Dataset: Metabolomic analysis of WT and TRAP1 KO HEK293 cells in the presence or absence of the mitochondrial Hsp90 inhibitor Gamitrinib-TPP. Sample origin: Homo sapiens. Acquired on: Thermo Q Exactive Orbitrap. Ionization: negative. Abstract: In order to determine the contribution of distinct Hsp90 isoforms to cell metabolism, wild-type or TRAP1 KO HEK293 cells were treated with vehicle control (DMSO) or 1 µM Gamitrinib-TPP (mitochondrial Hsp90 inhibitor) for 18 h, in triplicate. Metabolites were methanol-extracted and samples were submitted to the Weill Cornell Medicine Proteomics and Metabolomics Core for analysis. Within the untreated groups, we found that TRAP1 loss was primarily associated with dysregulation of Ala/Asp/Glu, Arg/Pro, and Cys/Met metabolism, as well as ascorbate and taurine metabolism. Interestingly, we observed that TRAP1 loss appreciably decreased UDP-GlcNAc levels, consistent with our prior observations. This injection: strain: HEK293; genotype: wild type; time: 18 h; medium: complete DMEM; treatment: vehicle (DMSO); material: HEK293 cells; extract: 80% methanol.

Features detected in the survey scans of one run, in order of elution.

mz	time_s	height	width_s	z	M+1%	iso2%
186.934	1096	4.0e4	89	-	-	-
114.935	1096	3.5e4	53	-	-	-
141.023	1096	3.4e4	9	-	-	-
237.125	1097	7.9e4	229	-	-	-
276.932	1099	7.3e4	133	-	-	-
335.902	1099	6.5e4	128	-	-	-
412.863	1099	2.9e4	91	-	-	-
452.939	1099	2.9e4	71	-	-	-
336.899	1100	2.3e5	141	1	24	-
283.029	1100	4.6e4	122	-	-	-
131.091	1100	3.0e4	143	-	-	-
330.902	1101	3.1e5	70	-	-	-
312.891	1101	2.5e5	71	-	-	-
390.869	1101	5.7e4	70	-	-	-
408.879	1101	5.5e4	46	-	-	-
426.890	1101	5.2e4	57	-	-	-
347.919	1101	4.3e4	77	-	-	-
332.898	1101	3.5e4	61	-	-	-
349.912	1101	2.6e4	30	-	-	-
414.876	1103	6.3e4	79	-	-	-
198.955	1103	3.4e4	158	-	-	-
172.970	1103	2.9e4	149	-	-	-
139.938	1103	2.8e4	79	-	-	-
140.047	1103	2.7e4	121	-	-	-
95.976	1104	1.5e5	87	-	-	-
269.942	1104	1.4e5	83	1	11	-
292.892	1104	1.2e5	83	-	-	-
370.869	1104	1.1e5	82	-	-	-
254.921	1104	6.4e4	69	-	-	-
311.902	1104	5.7e4	78	-	-	-
562.860	1104	4.7e4	75	-	-	-
310.957	1104	2.7e4	86	-	-	-
411.090	1104	2.5e4	78	-	-	-
348.912	1105	1.2e5	66	-	-	-
159.030	1105	2.8e4	70	-	-	-
328.925	1107	1.6e5	115	-	-	-
184.938	1107	1.1e5	85	-	-	-
291.028	1107	5.6e4	311	-	-	-
186.518	1107	5.4e4	61	-	-	-
141.023	1107	3.6e4	42	-	-	-
484.880	1108	1.7e5	75	-	-	-
258.921	1108	5.5e4	162	-	-	-
340.923	1108	5.3e4	116	-	-	-
470.895	1108	5.0e4	86	-	-	-
166.054	1108	3.5e4	86	-	-	-
486.877	1108	3.1e4	73	-	-	-
494.867	1108	2.7e4	115	-	-	-
466.870	1109	3.7e4	63	-	-	-
293.891	1109	2.7e4	40	-	-	-
110.940	1111	6.3e4	56	-	-	-
137.941	1112	1.9e5	81	-	-	-
124.991	1112	4.9e4	218	-	-	-
155.009	1112	3.2e4	49	-	-	-
474.843	1113	6.9e4	70	-	-	-
162.956	1113	6.1e4	71	-	-	-
396.866	1113	5.1e4	77	-	-	-
371.869	1113	3.2e4	78	-	-	-
172.966	1113	3.1e4	12	-	-	-
154.948	1116	3.6e5	20	-	-	-
214.981	1116	1.1e5	146	-	-	-
485.880	1116	4.9e4	67	-	-	-
418.902	1116	3.9e4	90	-	-	-
263.036	1117	1.1e5	100	-	-	-
95.980	1117	2.8e4	53	-	-	-
119.039	1117	2.7e4	30	-	-	-
391.021	1119	5.6e4	422	-	-	-
408.902	1120	7.5e4	62	-	-	-
336.964	1120	4.1e4	92	-	-	-
557.177	1123	6.0e4	19	2	62	-
286.974	1123	3.4e4	87	-	-	-
116.973	1124	1.2e5	224	-	-	-
181.010	1125	1.5e5	231	-	-	-
310.902	1126	2.6e5	86	-	-	-
287.912	1126	3.6e4	82	-	-	-
449.105	1126	3.2e4	24	-	-	-
270.942	1126	2.8e4	23	-	-	-
616.896	1126	2.7e4	54	-	-	-
224.024	1126	2.5e4	86	-	-	-
233.978	1128	1.1e5	92	-	-	-
141.023	1128	4.1e4	19	-	-	-
190.015	1128	3.6e4	283	-	-	-
329.925	1128	3.3e4	92	-	-	-
136.943	1128	2.8e4	70	-	-	-
76.970	1129	2.9e4	17	-	-	-
488.906	1130	6.4e4	89	-	-	-
114.936	1130	2.8e4	73	-	-	-
292.959	1132	8.4e4	117	-	-	-
154.948	1133	3.7e5	15	-	-	-
204.971	1133	7.1e4	151	-	-	-
180.018	1133	4.2e4	98	-	-	-
207.009	1133	3.3e4	70	-	-	-
71.014	1133	2.8e4	186	-	-	-
305.023	1134	1.5e5	86	-	-	-
234.922	1134	5.8e4	83	-	-	-
142.996	1134	5.4e4	235	-	-	-
118.970	1134	4.3e4	92	-	-	-
155.947	1134	4.2e4	87	-	-	-
512.877	1134	2.9e4	36	-	-	-
103.004	1134	2.8e4	87	-	-	-
312.900	1134	2.8e4	86	-	-	-
256.992	1136	2.4e5	155	-	-	-
137.004	1136	1.6e5	153	-	-	-
246.981	1136	1.1e5	145	-	-	-
387.027	1136	6.2e4	90	-	-	-
434.928	1136	3.0e4	115	-	-	-
212.929	1136	2.5e4	85	-	-	-
172.950	1137	3.5e4	179	-	-	-
286.912	1138	2.3e5	81	-	-	-
292.946	1138	1.4e5	86	-	-	-
288.909	1138	1.1e5	78	-	-	-
151.061	1138	4.7e4	366	-	-	-
314.928	1138	3.2e4	178	-	-	-
252.884	1138	3.1e4	8	-	-	-
313.931	1138	2.8e4	28	-	-	-
196.971	1138	2.7e4	83	-	-	-
87.009	1180	5.4e4	4	-	-	-
75.009	1181	4.7e5	5	1	3	-
103.004	1181	2.8e5	4	-	-	-
384.972	1181	2.2e5	4	1	7	-
196.985	1181	9.0e4	4	-	-	-
73.030	1181	5.8e4	4	-	-	-
118.023	1181	5.5e4	4	-	-	-
182.964	1181	4.4e4	4	-	-	-
118.999	1181	4.3e4	7	-	-	-
168.990	1181	4.3e4	4	-	-	-
128.036	1181	3.4e4	4	-	-	-
88.988	1181	3.2e4	8	-	-	-
116.035	1181	2.9e4	5	-	-	-
89.996	1181	2.9e4	5	-	-	-
103.999	1181	2.8e4	5	-	-	-
83.025	1185	7.3e4	10	-	-	-
146.966	1189	8.1e4	15	-	-	-
175.025	1189	5.2e4	11	-	-	-
217.003	1189	3.2e4	7	-	-	-
128.036	1189	3.1e4	4	-	-	-
201.026	1189	2.6e4	7	-	-	-
132.030	1191	4.9e4	7	-	-	-
73.030	1191	4.7e4	8	-	-	-
139.001	1191	3.5e4	11	-	-	-
155.002	1193	1.3e5	8	-	-	-
75.009	1195	2.7e5	8	-	-	-
165.986	1195	2.2e5	8	-	-	-
116.929	1195	8.0e4	14	-	-	-
88.988	1195	3.8e4	7	-	-	-
118.023	1195	3.3e4	54	-	-	-
103.004	1196	2.2e5	5	-	-	-
94.981	1196	1.6e5	8	-	-	-
119.035	1196	1.2e5	4	-	-	-
114.020	1196	1.2e5	5	-	-	-
72.993	1196	1.1e5	7	-	-	-
102.020	1196	7.3e4	5	-	-	-
96.009	1196	6.4e4	5	-	-	-
88.004	1196	6.0e4	5	-	-	-
116.036	1196	4.7e4	14	-	-	-
97.041	1196	4.0e4	10	-	-	-
145.963	1200	6.9e4	8	-	-	-
100.004	1200	4.2e4	8	-	-	-
112.004	1202	5.5e4	10	-	-	-
85.004	1203	1.2e5	6	-	-	-
116.929	1203	7.7e4	6	-	-	-
155.002	1206	3.2e5	8	-	-	-
128.036	1206	1.5e5	11	-	-	-
122.036	1206	3.6e4	8	-	-	-
83.025	1207	4.1e5	15	-	-	-
116.035	1207	7.7e4	8	-	-	-
87.009	1207	7.3e4	15	-	-	-
130.015	1207	5.0e4	15	-	-	-
107.025	1207	4.7e4	10	-	-	-
103.999	1207	2.7e4	10	-	-	-
97.041	1210	7.7e4	10	-	-	-
92.026	1210	6.5e4	14	-	-	-
133.014	1213	3.3e5	16	-	-	-
119.035	1213	2.5e5	15	-	-	-
142.026	1213	2.6e4	7	-	-	-
103.004	1214	1.5e5	36	-	-	-
97.041	1214	1.2e5	5	-	-	-
116.035	1214	1.2e5	8	-	-	-
103.999	1214	3.9e4	12	-	-	-
87.009	1221	1.1e5	10	-	-	-
126.965	1232	2.3e5	30	-	-	-
246.981	1232	1.1e5	48	-	-	-
451.975	1232	8.8e4	30	-	-	-
362.970	1232	6.4e4	48	-	-	-
346.975	1232	5.1e4	33	-	-	-
145.963	1233	1.4e5	37	-	-	-
415.970	1233	3.0e4	15	-	-	-
394.005	1233	2.9e4	36	-	-	-
131.036	1235	3.5e4	10	-	-	-
142.015	1241	2.6e4	22	-	-	-
124.004	1255	2.5e4	11	-	-	-
176.984	1257	1.0e5	10	-	-	-
94.991	1257	3.0e4	22	-	-	-
172.970	1257	2.7e4	19	-	-	-
255.233	1258	1.6e5	5	-	-	-
283.265	1258	1.3e5	5	-	-	-
232.979	1258	1.0e5	10	-	-	-
146.966	1258	9.9e4	59	-	-	-
194.947	1258	8.4e4	12	-	-	-
100.986	1258	8.4e4	12	-	-	-
216.929	1258	8.0e4	11	-	-	-
